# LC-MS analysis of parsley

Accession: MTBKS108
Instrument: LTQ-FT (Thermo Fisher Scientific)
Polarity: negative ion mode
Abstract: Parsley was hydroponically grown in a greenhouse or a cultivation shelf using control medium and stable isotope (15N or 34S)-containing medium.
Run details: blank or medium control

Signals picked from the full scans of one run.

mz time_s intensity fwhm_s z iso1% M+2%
552.7483 2694 1.4e3 24 - - -
345.4687 2694 7.2e2 21 - - -
517.3485 2703 7.0e2 96 - - -
921.2573 2707 8.1e2 18 - - -
690.9172 2715 1.7e3 15 - - -
345.4617 2715 6.9e2 29 - - -
368.5052 2717 8.8e2 45 - - -
690.9471 2720 1.8e3 13 - - -
502.5088 2720 8.7e2 23 - - -
1104.6700 2720 7.0e2 18 - - -
614.1793 2723 1.9e3 16 - - -
552.7584 2723 1.6e3 15 - - -
690.9366 2728 1.6e3 22 - - -
552.7525 2728 1.4e3 17 - - -
502.5028 2728 8.3e2 11 - - -
1381.8431 2731 1.4e3 22 - - -
789.6351 2731 1.1e3 70 - - -
690.9213 2737 1.8e3 46 - - -
789.6151 2737 1.2e3 46 - - -
921.2175 2737 8.8e2 43 - - -
614.1401 2737 8.7e2 12 - - -
614.1472 2743 2.0e3 17 - - -
1105.4533 2743 1.2e3 40 - - -
552.7286 2743 1.1e3 24 - - -
368.4908 2743 6.9e2 26 - - -
690.9080 2746 1.3e3 18 - - -
552.7422 2748 1.5e3 41 - - -
502.4931 2748 9.1e2 60 - - -
325.1415 2748 7.4e2 43 - - -
482.4270 2752 8.3e2 91 - - -
345.4630 2757 8.8e2 26 - - -
438.9655 2760 9.8e2 52 - - -
368.4953 2760 8.4e2 55 - - -
552.7360 2764 1.7e3 40 - - -
502.4874 2764 1.0e3 35 - - -
502.4968 2764 7.3e2 28 - - -
614.1490 2766 1.9e3 28 - - -
1381.7931 2769 1.2e3 15 - - -
614.1726 2779 1.8e3 32 - - -
1105.4891 2779 1.1e3 47 - - -
